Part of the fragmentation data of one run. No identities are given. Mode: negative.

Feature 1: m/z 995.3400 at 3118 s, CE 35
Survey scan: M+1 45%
{"mz": [819.2498, 885.1874, 905.5112, 951.1174, 977.4055], "intensity": [793, 260, 555, 999, 118]}

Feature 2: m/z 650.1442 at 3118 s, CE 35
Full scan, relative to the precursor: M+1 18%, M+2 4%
{"mz": [472.7756, 473.4306, 474.3668, 504.1985, 577.8755, 587.2031, 588.2361, 589.0294, 590.2862, 604.4545, 605.2081, 606.3096, 608.1211, 618.3637, 627.7299, 628.6948, 631.2801, 632.2879], "intensity": [299, 999, 223, 135, 198, 292, 244, 160, 275, 99, 261, 402, 218, 216, 103, 155, 884, 905]}

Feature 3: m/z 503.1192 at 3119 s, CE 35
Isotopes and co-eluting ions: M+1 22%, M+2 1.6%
{"mz": [284.0426, 285.1715, 298.0771, 299.1526, 300.2126, 444.1687, 488.1095, 489.1303], "intensity": [70, 58, 96, 304, 246, 125, 229, 999]}

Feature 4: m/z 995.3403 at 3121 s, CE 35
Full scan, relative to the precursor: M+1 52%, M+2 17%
{"mz": [284.9995, 399.3661, 545.4421, 563.0885, 577.3348, 627.2136, 639.2687, 657.4314, 685.5370, 765.3102, 810.5498, 819.3193, 833.5043, 857.3726, 951.4771, 977.3452], "intensity": [378, 146, 277, 202, 352, 444, 203, 352, 726, 643, 145, 336, 468, 295, 985, 999]}

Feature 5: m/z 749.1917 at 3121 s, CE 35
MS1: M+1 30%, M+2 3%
{"mz": [647.1197, 661.2090, 687.2275, 701.5054, 703.0188, 705.0185, 730.1763, 731.3597], "intensity": [165, 215, 92, 52, 76, 999, 57, 91]}

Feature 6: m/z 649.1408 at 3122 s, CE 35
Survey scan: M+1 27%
{"mz": [471.3247, 472.2695, 473.4185, 487.2288, 503.1592, 587.0718, 588.2390, 589.2683, 605.1948, 606.1932, 607.1761, 617.1658, 630.5402, 631.2889], "intensity": [47, 97, 313, 44, 59, 164, 629, 999, 411, 268, 613, 48, 76, 250]}

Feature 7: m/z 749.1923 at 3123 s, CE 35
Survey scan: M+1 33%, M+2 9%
{"mz": [647.1284, 661.1442, 687.1887, 701.1896, 703.0366, 705.0647, 731.3632], "intensity": [122, 279, 115, 42, 57, 999, 49]}

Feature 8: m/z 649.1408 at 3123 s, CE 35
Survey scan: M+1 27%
{"mz": [269.1101, 314.1510, 473.3602, 474.2507, 488.2036, 500.1610, 503.4315, 517.4385, 587.2227, 588.3216, 589.3041, 590.2078, 605.7438, 606.3903, 607.5234, 608.2839, 631.3489, 632.2592], "intensity": [59, 63, 999, 394, 70, 97, 99, 90, 147, 161, 445, 958, 173, 182, 118, 670, 430, 545]}

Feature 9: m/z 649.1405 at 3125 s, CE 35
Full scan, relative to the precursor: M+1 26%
{"mz": [472.2459, 473.3381, 487.3903, 587.2803, 588.1935, 589.1678, 605.2312, 606.3389, 607.2935, 631.3410], "intensity": [46, 333, 47, 167, 197, 999, 90, 169, 499, 114]}

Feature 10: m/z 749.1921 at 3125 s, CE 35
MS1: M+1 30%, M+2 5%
{"mz": [524.3598, 548.1940, 573.2817, 630.1620, 659.1808, 660.4635, 662.3961, 664.0588, 688.0427, 689.2465, 701.3854, 702.3400, 703.6627, 704.3289, 705.3942, 706.2457, 731.3821, 732.3528], "intensity": [278, 219, 408, 233, 163, 274, 542, 196, 202, 411, 207, 224, 292, 261, 313, 595, 999, 492]}

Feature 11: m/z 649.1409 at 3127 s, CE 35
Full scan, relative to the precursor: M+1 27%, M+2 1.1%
{"mz": [473.3805, 587.1486, 588.4469, 589.2737, 605.2060, 606.3077, 607.2283, 631.4373], "intensity": [181, 65, 265, 999, 59, 144, 421, 84]}

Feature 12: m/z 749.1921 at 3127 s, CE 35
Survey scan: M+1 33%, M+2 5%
{"mz": [362.0250, 409.6899, 524.4601, 573.4767, 599.4401, 605.4702, 660.0826, 674.1251, 701.1870, 702.1957, 704.0123, 705.5217, 706.2974, 707.2527, 718.0150, 720.3013, 731.2962, 732.3256], "intensity": [177, 174, 634, 159, 176, 443, 231, 277, 265, 237, 554, 999, 314, 303, 186, 547, 232, 646]}

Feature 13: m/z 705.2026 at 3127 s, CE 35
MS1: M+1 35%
{"mz": [587.2829, 605.2081, 647.1625, 661.1382, 687.0994], "intensity": [233, 87, 145, 999, 319]}

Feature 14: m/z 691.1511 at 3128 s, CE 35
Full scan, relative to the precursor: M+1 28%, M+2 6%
{"mz": [515.4560, 532.3166, 587.2256, 589.3751, 590.2942, 591.2977, 630.6249, 647.3921, 672.2390, 673.3033], "intensity": [106, 86, 44, 356, 999, 253, 41, 75, 40, 108]}

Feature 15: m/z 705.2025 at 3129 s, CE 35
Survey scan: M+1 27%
{"mz": [587.1967, 605.2355, 647.1666, 661.1689, 687.1485], "intensity": [191, 87, 116, 999, 320]}

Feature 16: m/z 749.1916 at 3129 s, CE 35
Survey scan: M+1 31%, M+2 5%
{"mz": [368.4432, 523.0663, 529.2046, 573.4313, 574.2735, 587.7974, 605.3684, 606.7936, 647.3220, 648.5170, 689.4921, 704.1819, 705.4148, 706.3508, 707.5532, 722.5638, 731.2835, 732.2232], "intensity": [199, 190, 203, 332, 476, 252, 202, 158, 347, 256, 156, 165, 429, 682, 699, 155, 444, 999]}

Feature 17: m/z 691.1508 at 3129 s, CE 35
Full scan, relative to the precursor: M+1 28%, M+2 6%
{"mz": [515.4070, 531.8137, 532.5678, 589.2769, 590.3011, 591.2900, 647.2346, 673.1916], "intensity": [157, 55, 82, 270, 999, 194, 64, 63]}

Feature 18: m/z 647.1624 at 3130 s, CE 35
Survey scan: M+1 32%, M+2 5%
{"mz": [587.1680, 605.1831], "intensity": [999, 320]}

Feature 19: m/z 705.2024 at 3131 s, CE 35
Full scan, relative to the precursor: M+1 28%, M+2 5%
{"mz": [587.2453, 605.1678, 647.2286, 661.2070, 687.1174], "intensity": [217, 76, 77, 999, 309]}

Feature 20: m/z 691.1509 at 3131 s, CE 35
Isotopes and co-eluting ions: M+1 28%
{"mz": [515.3497, 532.3679, 589.3135, 590.3190, 591.2643, 647.4030], "intensity": [139, 46, 182, 999, 199, 45]}

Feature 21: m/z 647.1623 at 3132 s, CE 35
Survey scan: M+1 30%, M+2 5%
{"mz": [587.1949, 605.2819], "intensity": [999, 293]}

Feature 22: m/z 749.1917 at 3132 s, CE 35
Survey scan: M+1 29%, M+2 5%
{"mz": [345.0319, 415.0184, 415.6654, 477.3146, 555.2374, 571.3582, 575.3945, 589.0958, 607.4686, 664.9227, 669.7663, 676.9656, 688.3450, 689.8890, 691.1363, 707.2682, 709.5214, 733.3178], "intensity": [79, 257, 104, 90, 98, 75, 180, 154, 64, 94, 85, 72, 120, 171, 182, 999, 129, 258]}

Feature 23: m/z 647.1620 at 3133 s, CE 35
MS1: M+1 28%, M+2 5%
{"mz": [587.1874, 605.2021], "intensity": [999, 295]}

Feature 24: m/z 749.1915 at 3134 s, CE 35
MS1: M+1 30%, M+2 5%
{"mz": [371.1537, 415.2581, 417.1277, 474.1265, 545.2627, 575.3217, 587.5168, 589.2531, 660.6560, 665.2321, 689.9691, 691.2352, 705.3693, 706.5410, 707.2937, 709.2853, 732.6284, 733.3624], "intensity": [247, 578, 143, 135, 115, 141, 117, 555, 113, 226, 194, 291, 214, 106, 999, 155, 443, 207]}

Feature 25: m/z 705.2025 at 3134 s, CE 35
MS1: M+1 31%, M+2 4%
{"mz": [587.3480, 588.2607, 606.2082, 660.0753, 661.1485, 662.2341, 687.5896, 688.3288], "intensity": [62, 159, 43, 84, 106, 999, 90, 406]}

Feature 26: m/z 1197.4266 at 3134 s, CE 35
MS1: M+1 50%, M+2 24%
{"mz": [475.4153, 545.0057, 563.3137, 633.5231, 693.6677, 737.1309, 747.5439, 751.3568, 927.3805, 1020.9680, 1021.6576, 1179.4518], "intensity": [276, 585, 494, 287, 246, 166, 69, 259, 999, 126, 152, 723]}

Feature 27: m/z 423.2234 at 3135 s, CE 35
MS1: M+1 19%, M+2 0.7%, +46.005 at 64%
{"mz": [161.0050, 291.1983], "intensity": [132, 999]}

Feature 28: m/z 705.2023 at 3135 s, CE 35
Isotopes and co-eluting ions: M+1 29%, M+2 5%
{"mz": [529.2189, 587.2303, 588.3078, 606.3057, 660.0798, 661.3067, 662.1750, 687.4083, 688.2297], "intensity": [50, 49, 209, 64, 134, 182, 999, 95, 393]}

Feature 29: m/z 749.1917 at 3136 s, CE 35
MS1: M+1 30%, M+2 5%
{"mz": [321.2990, 371.1421, 403.0374, 415.1578, 527.2580, 565.0565, 575.4041, 589.3532, 663.1537, 665.3403, 690.2388, 691.1375, 707.0546, 708.6135, 709.4467, 721.3873, 733.2488, 742.4388], "intensity": [81, 246, 100, 327, 97, 70, 124, 148, 144, 139, 170, 263, 999, 176, 158, 86, 434, 76]}

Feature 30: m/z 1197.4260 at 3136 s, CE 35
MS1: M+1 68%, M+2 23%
{"mz": [545.3126, 563.3099, 589.5118, 651.4091, 746.8649, 926.5149, 927.4615, 987.2327, 1021.5332, 1035.3679, 1077.1223, 1153.1123, 1179.5490], "intensity": [197, 769, 234, 209, 116, 195, 417, 694, 130, 272, 155, 999, 389]}

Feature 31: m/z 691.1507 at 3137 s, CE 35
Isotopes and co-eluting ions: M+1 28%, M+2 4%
{"mz": [405.2936, 496.3453, 515.3729, 516.4796, 521.4204, 557.1946, 589.2007, 590.3661, 591.4775, 592.5129, 603.4676, 618.0291, 631.3901, 647.4434, 649.3624, 650.3817, 670.9412, 673.1108], "intensity": [73, 103, 999, 189, 143, 86, 193, 324, 762, 168, 126, 90, 338, 246, 92, 71, 111, 267]}

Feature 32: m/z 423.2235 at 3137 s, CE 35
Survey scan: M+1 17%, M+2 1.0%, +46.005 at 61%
{"mz": [161.0595, 291.2346], "intensity": [109, 999]}

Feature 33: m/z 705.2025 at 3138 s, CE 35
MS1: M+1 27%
{"mz": [564.1210, 588.1690, 606.3352, 660.1011, 661.4542, 662.2104, 687.4202, 688.2863], "intensity": [57, 293, 43, 194, 222, 999, 135, 360]}

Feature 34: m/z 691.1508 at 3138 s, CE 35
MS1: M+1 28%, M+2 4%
{"mz": [515.2701, 516.2607, 518.2573, 523.2598, 569.1611, 590.0599, 591.3596, 597.3516, 601.2245, 615.4033, 629.2750, 631.3936, 646.7005, 647.6060, 660.1805, 670.0101, 673.3120, 674.3635], "intensity": [999, 95, 92, 136, 86, 170, 549, 127, 147, 94, 86, 260, 195, 257, 177, 210, 252, 193]}

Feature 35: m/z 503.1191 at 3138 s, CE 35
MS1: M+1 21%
{"mz": [284.0947, 298.3190, 299.0576, 341.2052, 443.1269, 488.2192], "intensity": [100, 263, 576, 41, 149, 999]}

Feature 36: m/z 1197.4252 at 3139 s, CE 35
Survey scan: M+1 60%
{"mz": [447.2479, 545.0148, 563.3442, 567.2907, 605.2343, 607.5204, 622.8976, 747.3196, 787.1632, 903.4647, 927.4561, 1021.3872, 1033.7910, 1180.0110], "intensity": [245, 295, 999, 504, 211, 967, 304, 230, 260, 310, 211, 211, 554, 637]}

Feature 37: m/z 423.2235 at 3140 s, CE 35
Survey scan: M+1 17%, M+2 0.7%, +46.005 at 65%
{"mz": [161.0425, 291.1784], "intensity": [138, 999]}

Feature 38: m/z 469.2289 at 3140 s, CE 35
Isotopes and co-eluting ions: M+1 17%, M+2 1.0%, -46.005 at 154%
{"mz": [423.2277], "intensity": [999]}

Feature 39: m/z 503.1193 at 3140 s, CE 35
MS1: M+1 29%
{"mz": [283.1273, 284.2098, 298.2986, 299.1020, 405.2676, 443.1107, 488.1468], "intensity": [42, 115, 201, 729, 41, 152, 999]}

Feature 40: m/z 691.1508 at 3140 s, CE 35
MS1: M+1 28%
{"mz": [411.2614, 515.3797, 516.1924, 547.2416, 590.6645, 591.4413, 619.3552, 629.3970, 631.0116, 631.8150, 645.7123, 647.3555, 648.3072, 649.4495, 659.5541, 660.8571, 673.3519, 674.1731], "intensity": [122, 999, 270, 136, 231, 281, 184, 295, 235, 368, 155, 279, 237, 186, 221, 233, 723, 233]}

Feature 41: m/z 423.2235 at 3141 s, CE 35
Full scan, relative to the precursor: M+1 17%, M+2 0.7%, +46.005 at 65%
{"mz": [161.0076, 291.2164, 292.2863], "intensity": [169, 624, 999]}

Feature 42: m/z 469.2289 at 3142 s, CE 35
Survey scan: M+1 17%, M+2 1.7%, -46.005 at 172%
{"mz": [423.2469], "intensity": [999]}

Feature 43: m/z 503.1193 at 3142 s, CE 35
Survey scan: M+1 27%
{"mz": [284.0912, 298.3142, 299.1086, 443.1310, 488.1435], "intensity": [107, 156, 740, 125, 999]}

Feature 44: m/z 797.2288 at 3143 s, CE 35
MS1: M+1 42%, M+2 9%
{"mz": [291.1245, 325.1176, 471.0621, 489.2615, 633.1945, 652.3672, 709.3597], "intensity": [468, 740, 152, 88, 999, 45, 58]}

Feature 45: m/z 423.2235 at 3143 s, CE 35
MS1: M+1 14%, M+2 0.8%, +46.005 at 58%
{"mz": [161.0835, 162.0106, 291.2225, 292.2645], "intensity": [182, 45, 999, 663]}

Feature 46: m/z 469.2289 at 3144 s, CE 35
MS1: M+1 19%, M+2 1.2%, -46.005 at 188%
{"mz": [423.2627], "intensity": [999]}

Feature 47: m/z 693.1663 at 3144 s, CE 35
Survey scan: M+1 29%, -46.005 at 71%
{"mz": [517.3304, 631.4467, 643.4119, 648.0338, 649.2659, 660.5787, 661.3233, 662.6947, 671.0561, 675.2453], "intensity": [999, 51, 43, 67, 182, 65, 273, 40, 57, 235]}

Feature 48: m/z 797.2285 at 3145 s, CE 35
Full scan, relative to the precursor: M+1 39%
{"mz": [291.1414, 325.0720, 471.1013, 489.2243, 633.2278, 709.3201, 753.3407], "intensity": [460, 669, 133, 72, 999, 60, 58]}

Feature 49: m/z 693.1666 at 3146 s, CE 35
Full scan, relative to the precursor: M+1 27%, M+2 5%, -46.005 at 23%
{"mz": [517.3495, 631.3818, 649.2645, 661.1652, 674.1760, 675.3843], "intensity": [999, 42, 146, 273, 55, 103]}

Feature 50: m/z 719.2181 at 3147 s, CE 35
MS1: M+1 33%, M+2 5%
{"mz": [269.1147, 270.0894, 449.3226, 545.2213, 546.1572, 563.1846, 564.1396], "intensity": [351, 44, 72, 999, 239, 360, 98]}

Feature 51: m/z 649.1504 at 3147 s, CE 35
{"mz": [297.1415, 298.1433, 313.1366, 355.0822, 588.1831, 589.2747, 606.4154, 607.1736], "intensity": [45, 80, 999, 117, 134, 119, 109, 173]}

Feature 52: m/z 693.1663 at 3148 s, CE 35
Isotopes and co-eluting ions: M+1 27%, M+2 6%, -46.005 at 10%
{"mz": [517.3738, 531.4422, 617.4428, 631.3469, 643.1210, 648.6751, 649.3601, 660.5074, 661.2751, 674.4741, 675.3779], "intensity": [999, 41, 49, 105, 99, 75, 235, 80, 212, 143, 267]}

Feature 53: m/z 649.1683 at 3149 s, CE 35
{"mz": [298.1008, 313.1248, 355.1467, 588.1743, 589.1880, 605.2014, 606.3928, 607.1806], "intensity": [70, 999, 121, 72, 86, 64, 71, 181]}

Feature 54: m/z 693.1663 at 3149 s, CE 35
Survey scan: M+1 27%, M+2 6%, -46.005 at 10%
{"mz": [517.4039, 518.4023, 531.4365, 631.2407, 632.3762, 649.3751, 650.3404, 661.2152, 675.2712, 676.3995], "intensity": [999, 207, 50, 87, 41, 73, 41, 67, 181, 58]}

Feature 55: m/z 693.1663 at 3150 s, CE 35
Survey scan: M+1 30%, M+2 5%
{"mz": [517.3719, 518.4183, 631.2763, 632.2495, 649.4274, 661.1208, 675.3210, 676.3044], "intensity": [999, 157, 79, 43, 139, 69, 146, 120]}

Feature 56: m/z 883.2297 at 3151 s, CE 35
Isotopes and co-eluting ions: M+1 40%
{"mz": [291.2308, 325.1028, 367.1431, 838.5454, 839.2255, 864.3214], "intensity": [78, 60, 134, 70, 999, 77]}

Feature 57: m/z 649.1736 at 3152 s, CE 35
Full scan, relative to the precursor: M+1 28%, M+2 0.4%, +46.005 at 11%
{"mz": [297.0658, 298.1034, 313.1345, 355.0812, 588.2003, 589.1902, 605.1429, 606.3359, 607.1503], "intensity": [46, 78, 999, 120, 41, 82, 59, 52, 187]}

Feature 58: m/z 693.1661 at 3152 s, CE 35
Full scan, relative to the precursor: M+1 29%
{"mz": [517.4188, 518.4488, 631.3839, 649.4088, 650.4303, 661.2744, 675.3203, 676.3625], "intensity": [999, 326, 77, 146, 61, 124, 121, 102]}

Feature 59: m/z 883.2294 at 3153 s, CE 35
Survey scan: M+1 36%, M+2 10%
{"mz": [291.1187, 367.0516, 838.6096, 839.2419, 864.4634], "intensity": [59, 139, 91, 999, 50]}

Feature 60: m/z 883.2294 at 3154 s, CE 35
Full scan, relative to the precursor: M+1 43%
{"mz": [291.1686, 367.2189, 839.0386], "intensity": [58, 111, 999]}

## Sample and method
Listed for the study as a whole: Petroselinum crispum, blank sample
MS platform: LTQ-FT (Thermo Fisher Scientific)
Run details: cultivar: Paramount; treatment: greenhouse grown, 15N labeled; organism: Petroselinum crispum; tissue: shoot
Project: LC-MS analysis of parsley
Repository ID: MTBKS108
